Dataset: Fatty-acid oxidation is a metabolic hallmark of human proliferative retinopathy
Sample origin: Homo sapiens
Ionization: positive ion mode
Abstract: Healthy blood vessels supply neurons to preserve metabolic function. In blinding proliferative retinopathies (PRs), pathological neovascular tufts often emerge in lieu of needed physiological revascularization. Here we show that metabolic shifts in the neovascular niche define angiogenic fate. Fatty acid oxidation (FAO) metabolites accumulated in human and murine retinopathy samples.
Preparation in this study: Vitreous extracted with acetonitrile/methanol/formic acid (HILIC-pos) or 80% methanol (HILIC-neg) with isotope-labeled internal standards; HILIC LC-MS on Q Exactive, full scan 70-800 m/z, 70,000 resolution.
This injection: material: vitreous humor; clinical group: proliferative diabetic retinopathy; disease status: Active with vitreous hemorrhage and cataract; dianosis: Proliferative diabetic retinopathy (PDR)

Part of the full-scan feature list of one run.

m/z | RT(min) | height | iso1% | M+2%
627.535 | 4.86 | 3.2e5 | 46 | -
395.095 | 4.86 | 2.1e5 | - | -
150.020 | 4.86 | 1.8e5 | - | -
197.001 | 4.86 | 1.3e5 | - | -
138.055 | 4.86 | 1.2e5 | - | -
160.023 | 4.86 | 3.5e5 | - | -
154.990 | 4.86 | 2.9e5 | - | -
305.085 | 4.86 | 2.3e5 | - | -
302.098 | 4.86 | 1.7e5 | - | -
181.072 | 4.86 | 1.3e5 | - | -
377.069 | 4.86 | 1.3e5 | - | -
244.079 | 4.87 | 5.5e5 | 7 | -
195.102 | 4.87 | 2.7e5 | - | -
155.974 | 4.87 | 2.3e5 | - | -
256.175 | 4.87 | 2.0e5 | - | -
170.056 | 4.87 | 1.6e5 | - | -
167.091 | 4.87 | 1.5e5 | - | -
220.045 | 4.87 | 1.4e5 | - | -
197.128 | 4.87 | 1.3e5 | - | -
104.107 | 4.87 | 1.1e5 | - | -
212.074 | 4.88 | 4.7e5 | 11 | -
112.039 | 4.88 | 3.5e5 | - | -
133.086 | 4.88 | 1.9e5 | - | -
211.108 | 4.88 | 1.8e5 | - | -
294.003 | 4.88 | 1.4e5 | - | -
174.969 | 4.88 | 1.4e5 | - | -
200.044 | 4.88 | 1.2e5 | - | -
423.162 | 4.88 | 1.2e5 | - | -
167.974 | 4.88 | 1.2e5 | - | -
216.085 | 4.89 | 1.8e6 | - | -
207.138 | 4.89 | 2.4e5 | - | -
264.087 | 4.89 | 1.6e5 | - | -
151.096 | 4.89 | 1.6e5 | - | -
77.039 | 4.89 | 1.5e5 | - | -
303.095 | 4.90 | 1.3e6 | 14 | -
79.021 | 4.90 | 1.0e6 | - | -
138.043 | 4.90 | 3.8e5 | - | -
324.080 | 4.90 | 2.6e5 | - | -
120.065 | 4.90 | 1.7e5 | - | -
257.113 | 4.91 | 2.5e5 | - | -
